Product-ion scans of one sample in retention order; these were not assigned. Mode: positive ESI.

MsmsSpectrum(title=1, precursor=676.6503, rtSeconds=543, peak_list=[(262.2521,25.6),(280.2618,4.8),(391.3194,35.3),(640.6342,12.3),(658.6469,100.0),(659.5966,19.5),(676.6455,84.0)])

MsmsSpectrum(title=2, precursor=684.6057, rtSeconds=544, peak_list=[(383.3143,6.9),(411.3463,16.0),(425.3663,1.4),(439.3750,15.5),(467.4093,29.2),(495.4397,8.0),(523.4697,11.4),(529.4644,3.9),(551.4979,5.9),(684.6057,100.0)])

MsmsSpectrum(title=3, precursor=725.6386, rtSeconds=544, peak_list=[(59.0637,8.9),(74.0987,2.0),(335.1208,0.9),(605.5423,3.0),(627.5252,2.2),(627.5568,1.3),(648.6742,1.8),(652.6434,2.6),(652.6661,4.6),(666.4699,1.5),(667.4341,0.9),(690.6289,2.3),(707.6765,0.9),(725.6298,100.0)])

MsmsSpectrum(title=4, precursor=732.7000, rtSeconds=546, peak_list=[(88.1133,10.7),(184.0731,26.1),(341.3004,1.1),(599.4977,1.1),(715.5970,2.5),(732.6918,100.0)])

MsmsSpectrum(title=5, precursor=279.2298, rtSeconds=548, peak_list=[(88.1133,14.9),(98.9764,79.3),(121.0277,4.1),(149.0230,100.0),(158.9963,55.4),(159.0324,41.9),(173.0510,4.9),(201.0456,65.7),(205.0859,14.0),(219.0174,6.1),(219.0546,28.0),(219.0904,10.4),(279.2266,10.4)])

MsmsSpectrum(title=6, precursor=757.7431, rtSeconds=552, peak_list=[(83.0864,0.8),(100.1129,20.8),(337.2401,5.9),(338.2444,4.3),(696.5862,1.2),(697.5889,17.4),(757.7407,100.0)])

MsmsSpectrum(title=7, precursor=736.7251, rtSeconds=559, peak_list=[(59.0640,8.2),(179.0013,5.1),(431.2826,8.7),(463.3773,6.1),(465.3931,3.0),(467.4093,45.7),(491.4096,11.9),(493.4220,3.0),(495.4395,16.6),(519.4391,13.0),(547.4644,3.7),(701.5742,27.7),(719.5869,10.1),(736.7266,100.0)])

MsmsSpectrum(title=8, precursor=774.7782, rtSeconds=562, peak_list=[(88.1128,14.1),(184.0741,2.9),(264.2667,0.8),(507.4416,0.6),(687.6754,1.5),(739.6561,1.7),(756.7197,2.7),(757.6784,0.8),(774.7751,100.0)])

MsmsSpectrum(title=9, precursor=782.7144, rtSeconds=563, peak_list=[(88.1136,16.5),(184.0732,5.1),(391.3203,1.8),(509.4531,2.5),(523.4785,1.5),(599.4982,2.6),(641.5810,1.6),(723.4915,1.7),(747.6266,6.1),(747.6855,1.6),(764.7220,1.6),(765.6490,3.1),(765.6801,2.7),(782.7191,100.0)])

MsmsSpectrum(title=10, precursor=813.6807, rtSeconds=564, peak_list=[(149.1324,5.5),(177.1641,4.2),(184.0723,7.9),(197.0802,83.7),(198.0833,18.2),(237.1112,7.0),(544.4440,4.5),(545.4506,5.6),(546.4578,13.9),(778.6232,12.5),(796.6271,100.0)])

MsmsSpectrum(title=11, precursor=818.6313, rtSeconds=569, peak_list=[(184.0718,11.1),(633.5817,24.4),(760.5813,100.0)])

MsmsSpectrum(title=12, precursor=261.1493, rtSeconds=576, peak_list=[(98.9758,100.0),(98.9825,37.9),(99.9794,69.2),(100.9711,17.9),(131.0837,13.6),(140.0034,51.4),(141.0064,28.2),(158.9934,70.5),(159.0313,49.8),(160.0036,57.5),(180.1839,21.2),(203.1444,11.3),(220.0940,11.7),(243.1259,12.3)])

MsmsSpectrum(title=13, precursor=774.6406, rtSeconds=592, peak_list=[(165.0909,20.0),(269.2261,9.2),(429.3724,7.3),(453.4293,7.3),(481.4016,21.7),(697.5892,10.8),(757.6109,100.0),(774.6478,26.7)])

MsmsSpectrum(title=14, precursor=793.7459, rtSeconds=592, peak_list=[(494.4289,19.0),(496.4404,17.9),(519.4385,32.3),(520.4412,64.4),(521.4550,44.4),(522.4563,100.0),(523.4689,40.0),(524.4736,80.3),(547.4714,23.3),(548.4718,62.4),(549.4856,31.7),(550.4893,82.3),(552.5046,35.8),(578.5209,16.8)])

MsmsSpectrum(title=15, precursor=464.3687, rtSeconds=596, peak_list=[(74.0979,94.8),(429.3646,13.4),(446.3677,5.7),(447.3672,3.8),(464.3720,100.0)])

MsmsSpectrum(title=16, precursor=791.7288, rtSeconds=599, peak_list=[(495.4512,5.7),(523.4460,6.9),(523.4825,13.3),(551.4923,7.6),(551.5225,4.0),(574.4848,7.7),(605.5386,5.3),(606.5566,100.0),(650.5191,4.4),(745.6138,4.7),(774.7081,4.8),(791.7247,47.6)])

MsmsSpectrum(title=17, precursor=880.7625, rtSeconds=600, peak_list=[(102.1293,11.1),(149.1320,7.6),(163.1486,5.0),(175.1472,5.0),(177.1641,6.3),(181.0851,4.9),(197.0800,100.0),(203.1782,4.8),(237.1111,8.5),(263.1251,6.2),(667.6111,5.1),(781.6024,6.7),(845.6718,14.0),(863.6908,95.4)])

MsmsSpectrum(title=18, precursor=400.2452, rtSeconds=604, peak_list=[(88.1134,100.0),(271.1542,7.0),(382.3163,5.7),(383.2135,9.9),(383.2947,18.9)])

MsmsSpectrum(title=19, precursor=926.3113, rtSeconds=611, peak_list=[(59.0653,6.6),(123.1169,3.0),(289.2569,4.5),(371.0968,2.6),(577.4949,3.2),(578.5366,3.2),(579.5245,19.5),(579.5544,2.4),(601.5052,8.2),(602.5164,9.8),(603.5319,3.3),(604.5251,7.4),(651.4972,3.4),(926.3010,100.0)])

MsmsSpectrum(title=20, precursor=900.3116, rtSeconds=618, peak_list=[(577.5150,38.2),(578.5187,83.4),(579.5231,21.1),(595.8464,18.4),(596.8545,18.3),(599.4960,9.1),(600.5042,23.3),(611.8724,10.4),(625.5149,14.1),(626.5209,33.0),(627.5224,13.3),(882.7554,26.5),(883.7623,14.5),(900.3057,100.0)])

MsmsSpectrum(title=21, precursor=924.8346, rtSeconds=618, peak_list=[(313.2569,16.2),(339.2882,11.1),(549.4850,11.7),(575.5000,21.4),(577.5161,65.3),(601.5164,37.4),(603.5316,71.2),(623.5016,11.7),(625.5157,90.4),(627.5304,20.4),(629.5453,9.2),(651.5315,76.5),(653.5475,27.7),(907.7701,100.0)])

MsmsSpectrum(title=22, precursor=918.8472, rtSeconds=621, peak_list=[(612.8846,12.1),(613.8886,100.0),(614.8954,21.9)])

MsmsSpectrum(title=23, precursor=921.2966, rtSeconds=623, peak_list=[(613.8889,3.5),(614.8928,11.2),(615.8958,18.0),(616.8982,15.8),(921.2982,100.0)])

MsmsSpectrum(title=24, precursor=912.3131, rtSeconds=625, peak_list=[(606.8464,1.8),(607.8523,21.7),(608.8597,25.4),(609.8647,22.0),(610.8717,17.7),(611.8784,12.1),(612.8827,8.2),(613.8893,3.1),(912.3112,100.0)])

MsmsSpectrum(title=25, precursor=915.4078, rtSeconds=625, peak_list=[(609.8643,14.5),(610.8708,99.1),(611.8773,100.0),(612.8835,76.3),(613.8896,34.6),(614.8945,5.2)])

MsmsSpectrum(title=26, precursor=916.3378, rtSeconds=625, peak_list=[(610.8726,10.6),(611.8776,51.1),(612.8838,56.3),(613.8900,32.5),(614.8939,4.6),(916.3347,100.0)])

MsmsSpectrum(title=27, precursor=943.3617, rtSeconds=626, peak_list=[(59.0626,3.9),(60.0662,1.2),(939.2928,1.1),(943.3608,100.0)])

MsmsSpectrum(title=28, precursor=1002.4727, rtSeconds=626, peak_list=[(102.1279,100.0),(601.5273,18.7),(627.5222,15.1),(629.5441,23.1),(651.5453,14.1),(653.5428,26.8),(655.5685,26.7),(657.5739,19.4),(677.5450,15.9),(679.5599,22.0),(703.5648,32.2),(729.5773,18.0),(920.2886,44.0),(985.8139,61.5)])

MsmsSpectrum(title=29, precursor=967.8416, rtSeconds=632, peak_list=[(59.0635,4.8),(882.7544,14.1),(907.6918,0.6),(923.7560,0.7),(931.7636,0.8),(964.7358,0.6),(967.8371,100.0)])

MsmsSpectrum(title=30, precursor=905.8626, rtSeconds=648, peak_list=[(576.5049,12.6),(577.5195,11.9),(578.5225,21.1),(579.5342,18.5),(580.5361,36.2),(603.5339,46.3),(604.5377,96.7),(605.5493,46.7),(606.5527,100.0),(607.5660,10.6),(608.5688,21.6),(631.5663,20.2),(632.5687,52.2),(634.5823,23.4)])

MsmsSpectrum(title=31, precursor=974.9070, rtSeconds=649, peak_list=[(88.1132,10.1),(579.5241,2.1),(580.5377,2.2),(871.7515,2.0),(872.7819,14.8),(873.7744,48.0),(889.7384,4.4),(892.8087,3.0),(974.8993,100.0)])

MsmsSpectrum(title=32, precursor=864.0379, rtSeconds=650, peak_list=[(563.5399,38.7),(564.5424,76.5),(577.5162,9.2),(578.5222,19.7),(589.5546,43.1),(590.5583,100.0),(604.5370,5.1),(846.7959,28.8)])

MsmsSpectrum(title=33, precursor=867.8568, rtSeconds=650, peak_list=[(579.5316,71.1),(580.5354,100.0)])

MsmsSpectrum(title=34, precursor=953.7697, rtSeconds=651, peak_list=[(871.7717,100.0),(953.7747,79.5)])

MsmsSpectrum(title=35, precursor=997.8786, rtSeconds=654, peak_list=[(59.0640,2.3),(641.5109,4.4),(698.6040,0.9),(885.7903,1.0),(896.8162,0.9),(912.8068,20.1),(937.7396,1.0),(937.8289,1.0),(939.8173,1.1),(980.8692,2.7),(997.8812,100.0)])

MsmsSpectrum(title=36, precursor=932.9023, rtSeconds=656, peak_list=[(549.4873,17.9),(551.5028,8.0),(577.5184,58.7),(579.5358,6.9),(603.5344,11.2),(605.5493,58.4),(631.5651,50.9),(633.5804,100.0),(659.5962,81.0),(661.6124,16.6),(687.6274,10.6),(915.8348,9.8)])

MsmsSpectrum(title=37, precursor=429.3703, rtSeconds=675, peak_list=[(88.1143,3.0),(149.0946,1.8),(163.1102,3.0),(165.0905,16.1),(175.1095,1.5),(177.0913,2.7),(191.1051,2.1),(205.1224,3.3),(219.1378,1.9),(247.1678,2.3),(383.3275,8.1),(401.3420,2.1),(411.3698,1.6),(429.3715,100.0)])

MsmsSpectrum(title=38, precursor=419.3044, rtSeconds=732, peak_list=[(57.0729,6.5),(71.0882,14.7),(85.1033,9.8),(88.1145,14.2),(127.1488,18.1),(149.0226,100.0),(275.1634,29.9),(293.1718,21.4),(358.9433,11.6),(358.9785,6.6),(377.2091,7.3),(384.3229,10.1),(401.3517,6.8),(402.3456,12.0)])

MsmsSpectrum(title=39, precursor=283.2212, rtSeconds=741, peak_list=[(88.1132,13.9),(102.9692,25.2),(114.9618,85.9),(162.9895,24.6),(163.0238,15.6),(171.0225,28.8),(196.1440,21.0),(223.0454,16.0),(227.0863,22.3),(247.2426,12.8),(265.1790,24.4),(265.2151,17.8),(265.2523,15.1),(283.2176,100.0)])

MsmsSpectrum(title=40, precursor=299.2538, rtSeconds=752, peak_list=[(59.0644,8.8),(88.1134,15.0),(96.9527,14.6),(130.9379,74.9),(153.0119,9.4),(156.1031,9.1),(187.0003,100.0),(238.9405,11.5),(243.0638,43.5),(246.2316,6.4),(263.2372,9.3),(281.2467,15.7),(282.1729,7.2),(282.2760,18.7)])

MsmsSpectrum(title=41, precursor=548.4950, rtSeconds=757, peak_list=[(107.0492,13.5),(149.0592,32.9),(163.1100,4.1),(167.0695,17.5),(419.3506,74.6),(475.4123,100.0),(531.4009,8.5),(531.4762,16.8),(548.5024,93.8)])

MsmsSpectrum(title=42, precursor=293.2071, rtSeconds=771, peak_list=[(88.1135,25.5),(102.1284,69.6),(172.9870,9.2),(210.1599,3.0),(233.0399,4.4),(237.1111,4.8),(275.2004,3.8),(293.2088,100.0)])

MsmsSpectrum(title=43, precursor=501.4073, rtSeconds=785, peak_list=[(59.0639,1.3),(88.1139,22.3),(102.1287,11.7),(111.0909,4.5),(413.2635,6.5),(414.2959,1.3),(441.0932,2.0),(441.1263,4.0),(466.2905,1.0),(483.3456,1.4),(484.3402,1.4),(484.3812,1.0),(501.4064,100.0)])

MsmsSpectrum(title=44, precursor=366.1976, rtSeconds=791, peak_list=[(88.1129,59.4),(201.0464,8.8),(279.0924,100.0),(366.1976,37.2)])

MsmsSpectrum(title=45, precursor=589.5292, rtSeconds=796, peak_list=[(59.0637,17.2),(74.0977,2.7),(88.1131,0.9),(132.1354,0.9),(263.2705,0.9),(529.2311,1.3),(529.2522,0.9),(529.8141,1.7),(589.5250,100.0)])

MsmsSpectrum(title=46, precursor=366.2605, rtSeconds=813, peak_list=[(88.1134,59.6),(201.0459,8.8),(279.0928,100.0),(366.2639,20.6)])

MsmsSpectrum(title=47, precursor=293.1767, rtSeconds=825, peak_list=[(88.1136,35.1),(102.1283,100.0),(172.9884,14.3),(237.1104,5.3),(275.2010,5.6),(276.1920,4.1),(293.1743,37.7)])

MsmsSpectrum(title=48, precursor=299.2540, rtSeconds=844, peak_list=[(59.0632,6.2),(88.1126,12.9),(96.9518,11.9),(130.9383,74.4),(186.9999,100.0),(198.1120,6.5),(212.1376,6.5),(238.9379,6.9),(243.0632,39.8),(263.2368,7.4),(281.2467,17.5),(282.1727,6.7),(282.2163,5.9),(282.2772,14.6)])

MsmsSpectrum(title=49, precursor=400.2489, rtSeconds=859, peak_list=[(88.1135,100.0),(271.1530,6.8),(382.3189,4.1),(383.2328,5.0),(383.2799,12.5),(400.2509,63.4)])

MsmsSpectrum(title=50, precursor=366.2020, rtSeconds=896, peak_list=[(88.1128,64.5),(201.0456,8.4),(279.0927,100.0),(331.2552,5.5),(366.1974,37.7)])

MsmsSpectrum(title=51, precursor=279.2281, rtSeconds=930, peak_list=[(88.1132,51.4),(98.9762,97.0),(149.0227,100.0),(158.0122,5.3),(158.9957,86.5),(159.0323,55.0),(173.0513,4.8),(201.0455,52.0),(205.0856,12.2),(219.0177,5.5),(219.0535,34.4),(219.0905,14.1),(279.2292,9.7)])

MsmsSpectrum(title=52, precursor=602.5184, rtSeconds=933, peak_list=[(88.1131,42.2),(212.1157,1.7),(602.5153,100.0)])

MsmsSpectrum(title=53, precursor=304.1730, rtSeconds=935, peak_list=[(69.0737,8.7),(88.1147,16.7),(111.1178,28.6),(113.0597,100.0),(183.9521,22.3),(199.1695,27.1),(244.0105,12.1),(251.2020,11.8),(262.9822,24.6),(269.1361,8.9),(269.1760,16.5),(269.2089,19.0),(287.1514,38.2),(287.2216,41.9)])

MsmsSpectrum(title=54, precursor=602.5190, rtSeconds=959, peak_list=[(88.1136,43.8),(212.1163,1.8),(602.5170,100.0)])

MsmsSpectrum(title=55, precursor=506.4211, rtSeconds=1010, peak_list=[(88.1135,30.4),(116.1436,100.0),(506.4197,56.9)])

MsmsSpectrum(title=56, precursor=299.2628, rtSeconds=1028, peak_list=[(59.0641,7.4),(88.1132,11.4),(96.9523,13.8),(130.9387,74.1),(156.1024,8.0),(180.9781,6.8),(187.0011,100.0),(238.9335,6.5),(243.0638,42.6),(263.2341,8.4),(264.2412,7.3),(281.2456,16.4),(282.2059,6.6),(282.2789,12.2)])

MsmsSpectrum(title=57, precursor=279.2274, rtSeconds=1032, peak_list=[(88.1131,45.9),(98.9761,100.0),(149.0228,86.0),(158.0121,5.5),(158.9960,85.1),(159.0321,54.7),(201.0455,47.2),(205.0848,10.8),(219.0167,5.8),(219.0532,33.1),(219.0890,13.8),(279.2283,8.6)])

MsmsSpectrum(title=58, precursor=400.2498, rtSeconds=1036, peak_list=[(88.1132,100.0),(102.1278,4.4),(271.1523,8.2),(383.2776,10.3),(400.2504,65.5)])

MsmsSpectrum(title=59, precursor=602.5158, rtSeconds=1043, peak_list=[(88.1130,40.6),(602.5141,100.0)])

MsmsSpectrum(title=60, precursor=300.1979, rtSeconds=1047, peak_list=[(88.1132,17.2),(89.0607,6.9),(102.1289,5.1),(133.0861,11.4),(177.1120,6.2),(180.9789,4.0),(247.1684,7.1),(247.2404,5.5),(265.1788,15.8),(265.2168,9.9),(265.2513,11.1),(283.1772,100.0),(283.2281,9.0),(283.2628,29.0)])

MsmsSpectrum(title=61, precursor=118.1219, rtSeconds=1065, peak_list=[(58.0681,14.4),(72.0826,17.9),(74.0616,4.4),(86.0981,100.0),(100.1134,5.4),(101.1211,11.3),(118.1233,86.3)])

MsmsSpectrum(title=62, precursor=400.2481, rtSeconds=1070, peak_list=[(74.0988,9.5),(88.1137,100.0),(271.1520,8.0),(382.3051,4.2),(383.2785,10.7),(400.2503,72.9)])

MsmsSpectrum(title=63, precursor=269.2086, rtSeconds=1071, peak_list=[(59.0576,13.1),(132.1453,6.8),(135.1130,8.6),(144.1530,7.1),(164.9164,12.4),(186.9938,10.1),(209.0959,10.7),(209.1265,8.6),(209.1572,15.0),(215.1821,30.4),(251.1938,16.4),(251.2074,11.7),(252.1893,7.1),(269.2082,100.0)])

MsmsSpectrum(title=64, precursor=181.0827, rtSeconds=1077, peak_list=[(54.9895,7.6),(98.9760,100.0),(121.1228,4.7),(140.0027,31.1),(181.0827,32.9)])

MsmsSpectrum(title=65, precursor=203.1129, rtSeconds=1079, peak_list=[(82.9994,100.0),(101.0086,95.5),(102.0135,7.8),(123.0769,7.1),(125.0228,7.7),(143.0180,23.6),(143.0552,89.4),(144.0359,7.1),(151.0733,12.9),(161.0615,8.8),(168.1057,14.2),(173.1069,13.5),(186.1153,20.5),(203.1093,36.6)])

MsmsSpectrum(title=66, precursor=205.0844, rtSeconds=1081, peak_list=[(84.9975,42.8),(103.0085,51.6),(118.0837,42.6),(124.0836,28.3),(127.9562,32.9),(142.0942,41.1),(145.0108,21.9),(145.0550,100.0),(160.9476,32.3),(169.9669,33.2),(170.0885,69.4),(170.1172,52.1),(186.9937,29.1),(188.0968,59.8)])

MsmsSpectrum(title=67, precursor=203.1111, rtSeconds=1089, peak_list=[(82.9999,96.8),(101.0088,75.8),(102.0102,12.3),(123.0825,12.3),(125.0254,17.0),(143.0184,34.9),(143.0542,100.0),(151.0746,14.6),(161.0944,12.1),(161.9692,10.8),(168.1056,17.1),(185.0873,19.0),(186.1120,20.6),(203.1104,47.2)])

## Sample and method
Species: Homo sapiens
Study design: Glioblastoma stem-like cells (GSC 8-11) were transduced with lentiviral shRNA against ACADM (two hairpins) or a scrambled control to see how lipid levels change when ACADM is knocked down. Each sample was split into four replicates for lipidomics.
Genotype: ACADM knockdown (shACADM6)
Strain: GSC 8-11
Material: cultured cells
Dataset: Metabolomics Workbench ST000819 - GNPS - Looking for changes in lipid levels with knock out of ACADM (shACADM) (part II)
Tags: Metabolomics Workbench, ST000819, MS analysis
